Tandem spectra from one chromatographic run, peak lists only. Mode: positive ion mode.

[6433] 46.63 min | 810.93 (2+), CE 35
strong (>30%): 736.65 680.08
medium (5-30%): 737.55 1164.57 665.97 788.62 1165.59 681.05 722.58 1065.58 793.34 1221.60 727.34 666.83 994.53 723.67 728.01 787.82 1166.59
weak (<5%): 1222.58 1066.54

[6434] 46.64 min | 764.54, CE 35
strong (>30%): 585.52
medium (5-30%): 567.43 335.16 574.64 729.38 586.61
weak (<5%): 307.41

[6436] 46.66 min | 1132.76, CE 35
strong (>30%): 1101.46
medium (5-30%): 1102.50

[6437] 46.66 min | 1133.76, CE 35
strong (>30%): 1101.45 1102.39

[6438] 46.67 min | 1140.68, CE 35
strong (>30%): 1081.63 1082.65 1121.64
medium (5-30%): 1122.62 1083.65 1123.75 1084.67 1010.57
weak (<5%): 1124.79 1111.69

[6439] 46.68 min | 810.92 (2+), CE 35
strong (>30%): 736.58 680.12
medium (5-30%): 737.43 788.16 666.12 1164.55 722.45 680.94 793.29 1165.61 1065.43 1222.63 1066.45 1221.57 723.13 727.73
weak (<5%): 1166.62

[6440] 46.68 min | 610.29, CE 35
strong (>30%): 397.34 448.21
medium (5-30%): 449.23 398.33 577.32 195.10 365.30 436.22 396.46 368.33 578.41 236.20 450.31 366.30

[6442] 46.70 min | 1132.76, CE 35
strong (>30%): 1101.46
medium (5-30%): 665.40

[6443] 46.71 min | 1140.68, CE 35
strong (>30%): 1081.61 1082.67 1121.71
medium (5-30%): 1122.73 1083.70 1123.71 1010.56 1084.68
weak (<5%): 1053.67

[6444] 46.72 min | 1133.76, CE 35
strong (>30%): 1101.41 1102.50

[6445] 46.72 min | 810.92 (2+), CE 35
strong (>30%): 736.60 680.12
medium (5-30%): 1164.68 737.67 722.58 665.85 681.04 1165.63 788.23 666.52 1065.55 789.07 1221.57 793.31 994.46
weak (<5%): 1066.56 794.24 727.84

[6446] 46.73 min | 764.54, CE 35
strong (>30%): 585.45
medium (5-30%): 567.58 586.60 574.48 729.40 335.20 307.35

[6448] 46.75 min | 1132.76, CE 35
strong (>30%): 1101.45
medium (5-30%): 1102.55
weak (<5%): 1043.55

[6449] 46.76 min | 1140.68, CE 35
strong (>30%): 1081.64 1082.62 1121.67
medium (5-30%): 1083.65 1122.65 1123.65 1084.66 1010.50
weak (<5%): 1054.68

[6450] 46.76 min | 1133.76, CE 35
strong (>30%): 1101.49 1102.53

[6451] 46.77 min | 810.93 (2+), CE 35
strong (>30%): 737.11 736.38 679.89 680.62
medium (5-30%): 722.60 665.98 1164.62 788.10 1221.52 1065.36 1165.58 738.03 1222.52 793.27 1166.52 667.04 727.56 994.50 1066.60 681.48
weak (<5%): 728.47 794.32

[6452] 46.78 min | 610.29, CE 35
strong (>30%): 397.29 448.24
medium (5-30%): 449.27 398.30 577.39 195.14 365.21 436.24 396.51 578.31 368.40 236.23 591.34
weak (<5%): 399.39

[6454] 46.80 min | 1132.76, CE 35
strong (>30%): 1101.47
weak (<5%): 1043.45

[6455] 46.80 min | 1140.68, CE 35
strong (>30%): 1081.61 1082.68 1121.67
medium (5-30%): 1083.72 1122.65 1123.67 1010.58 1084.66

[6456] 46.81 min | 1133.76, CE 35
strong (>30%): 1101.49 1102.49

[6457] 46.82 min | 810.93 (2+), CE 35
strong (>30%): 736.65
medium (5-30%): 680.57 679.87 1164.58 737.53 722.69 788.09 1165.48 665.99 1065.46 1221.63 666.72 1066.68 727.94 1222.61
weak (<5%): 1166.56 994.52

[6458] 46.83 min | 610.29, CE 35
strong (>30%): 448.33 397.30
medium (5-30%): 398.40 577.25 449.30 436.25 195.07 365.34 368.21 396.55 578.35 236.22 395.26
weak (<5%): 450.33 366.30

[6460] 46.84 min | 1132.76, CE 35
strong (>30%): 1101.45

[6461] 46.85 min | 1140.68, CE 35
strong (>30%): 1081.61 1082.66 1121.67
medium (5-30%): 1083.72 1122.75 1123.72 1010.57 1084.70
weak (<5%): 1053.65 1124.68

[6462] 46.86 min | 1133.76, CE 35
strong (>30%): 1101.43 1102.48

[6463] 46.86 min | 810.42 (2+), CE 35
strong (>30%): 736.61 680.10
medium (5-30%): 1164.57 737.59 722.59 1165.72 666.62 665.81 680.97 1065.52 788.72 793.23 1222.61 727.68 787.89 1221.51 794.11 1066.59
weak (<5%): 1166.80

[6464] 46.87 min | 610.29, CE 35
strong (>30%): 448.32 397.30
medium (5-30%): 449.27 577.36 398.33 195.11 365.24 436.18 396.52 368.16 578.35 236.23
weak (<5%): 399.29

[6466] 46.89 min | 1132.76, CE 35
strong (>30%): 1101.43
weak (<5%): 1102.58 1043.36

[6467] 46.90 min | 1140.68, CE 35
strong (>30%): 1081.61 1082.64 1121.70
medium (5-30%): 1083.67 1122.65 1123.66 1084.69
weak (<5%): 1010.60 1124.71

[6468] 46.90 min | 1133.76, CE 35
strong (>30%): 1101.48 1102.48

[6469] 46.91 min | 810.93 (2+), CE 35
strong (>30%): 736.62 680.06 737.55
medium (5-30%): 681.08 788.15 1164.55 722.56 1221.71 666.69 1165.62 1066.63 665.83 1065.55 1222.67 728.23 994.62 789.23 793.29
weak (<5%): 727.59 723.65 794.22 995.62

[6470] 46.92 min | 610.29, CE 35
strong (>30%): 448.31 397.18
medium (5-30%): 449.28 398.29 577.32 195.08 436.21 365.21 368.33 578.32 236.26
weak (<5%): 395.49 592.37 366.30

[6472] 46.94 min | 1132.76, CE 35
strong (>30%): 1101.48

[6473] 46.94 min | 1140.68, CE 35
strong (>30%): 1081.67 1082.69 1121.66
medium (5-30%): 1122.68 1083.70 1123.75
weak (<5%): 1084.75 1010.58

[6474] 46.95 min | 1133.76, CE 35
strong (>30%): 1101.44 1102.51

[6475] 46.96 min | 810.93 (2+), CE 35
strong (>30%): 736.62 680.06
medium (5-30%): 737.58 722.57 1164.63 666.07 1165.57 787.86 788.51 680.85 1221.62 1065.57 1066.65 793.37 666.98
weak (<5%): 1222.81 308.37

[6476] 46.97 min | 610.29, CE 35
strong (>30%): 397.23 448.20
medium (5-30%): 577.36 398.30 449.28 436.20 195.11 365.30 368.35 578.39 236.26 366.31
weak (<5%): 396.18

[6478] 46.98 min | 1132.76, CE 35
strong (>30%): 1101.42
medium (5-30%): 1102.55
weak (<5%): 1043.56 665.31

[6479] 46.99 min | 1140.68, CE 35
strong (>30%): 1081.59 1082.62 1121.63
medium (5-30%): 1122.66 1083.65 1123.73 1084.71
weak (<5%): 1010.62

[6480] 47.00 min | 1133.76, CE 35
strong (>30%): 1101.49 1102.51

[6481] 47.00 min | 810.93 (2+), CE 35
strong (>30%): 736.63 680.50 679.82
medium (5-30%): 737.61 1164.60 788.02 1165.60 1065.50 665.83 722.59 666.69 1221.55 727.80 793.63 1222.59 1166.59
weak (<5%): 1066.63 723.57 789.13 681.48 994.57 792.91

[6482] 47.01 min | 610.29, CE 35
strong (>30%): 397.28 448.27
medium (5-30%): 449.32 398.28 577.32 436.17 195.13 365.25 368.29 396.39 236.22 592.42 578.41 366.32
weak (<5%): 399.35 369.26

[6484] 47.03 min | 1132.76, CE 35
strong (>30%): 1101.49

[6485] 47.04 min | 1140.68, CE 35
strong (>30%): 1081.63 1082.65 1121.62
medium (5-30%): 1122.65 1083.64 1123.73 1010.51

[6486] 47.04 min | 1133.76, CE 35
strong (>30%): 1101.41 1102.51

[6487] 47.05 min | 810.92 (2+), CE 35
strong (>30%): 736.63 680.07
medium (5-30%): 737.55 1164.46 722.67 788.17 666.16 681.11 793.22 1165.57 1065.50 1221.65 1066.57 727.72 1222.72
weak (<5%): 1166.67 793.89

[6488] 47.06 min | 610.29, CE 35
strong (>30%): 448.30 397.30
medium (5-30%): 577.32 449.29 398.29 195.19 436.26 365.29 368.17 396.56 236.31 578.40
weak (<5%): 174.21 366.33 399.33

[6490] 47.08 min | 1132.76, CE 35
strong (>30%): 1101.43

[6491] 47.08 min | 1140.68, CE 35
strong (>30%): 1081.63 1082.68 1121.69
medium (5-30%): 1122.72 1083.68 1123.72 1084.69

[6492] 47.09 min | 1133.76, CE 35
strong (>30%): 1101.47 1102.47

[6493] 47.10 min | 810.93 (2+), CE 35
strong (>30%): 736.65 680.13
medium (5-30%): 737.58 1164.54 722.64 788.08 1165.48 681.21 665.86 793.35 666.48 1222.73 1065.58 1221.63
weak (<5%): 1066.49 667.18

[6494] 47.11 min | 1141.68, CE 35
strong (>30%): 1081.63 1082.72 1121.67
medium (5-30%): 1122.72 1083.73 1123.69 1084.69

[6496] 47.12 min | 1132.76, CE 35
strong (>30%): 1101.45
medium (5-30%): 1102.48
weak (<5%): 1043.54

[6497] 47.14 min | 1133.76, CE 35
strong (>30%): 1101.50 1102.48

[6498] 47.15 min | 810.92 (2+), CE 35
strong (>30%): 680.10 736.38 737.10 666.09 788.15 1164.65 681.00
medium (5-30%): 1165.62 722.61 1065.49 793.68 738.08 1221.55 1222.51 789.04 1166.58 1066.64 727.80 714.24 667.15 794.38 994.46

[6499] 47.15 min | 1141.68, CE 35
strong (>30%): 1081.64 1082.68 1121.66
medium (5-30%): 1083.69 1122.70 1123.72 1084.69
weak (<5%): 1010.52 1053.68

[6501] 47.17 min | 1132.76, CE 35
strong (>30%): 1101.48
weak (<5%): 1102.58

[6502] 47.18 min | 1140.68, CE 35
strong (>30%): 1081.62 1082.62 1121.69
medium (5-30%): 1122.63 1083.65 1123.71 1084.69
weak (<5%): 1010.63

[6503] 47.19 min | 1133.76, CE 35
strong (>30%): 1101.44 1102.47

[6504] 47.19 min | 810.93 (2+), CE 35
strong (>30%): 736.62 680.24
medium (5-30%): 737.52 722.89 666.12 1164.58 788.21 1221.61 1165.60 681.40 793.39 1222.61 1065.51 994.52 727.75
weak (<5%): 667.30 1066.50

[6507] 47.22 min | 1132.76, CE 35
strong (>30%): 1101.43
medium (5-30%): 1102.43

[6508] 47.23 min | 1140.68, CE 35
strong (>30%): 1081.58 1082.64 1121.67
medium (5-30%): 1122.71 1083.69 1123.71 1084.73

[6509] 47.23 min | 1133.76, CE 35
strong (>30%): 1101.50 1102.43

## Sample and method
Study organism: Solanum melongena
MS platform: LTQ-FT (Thermo Fisher Scientific)
Sample: cultivar: Senryounigou; organism: Solanum melongena; tissue: fruit
Dataset: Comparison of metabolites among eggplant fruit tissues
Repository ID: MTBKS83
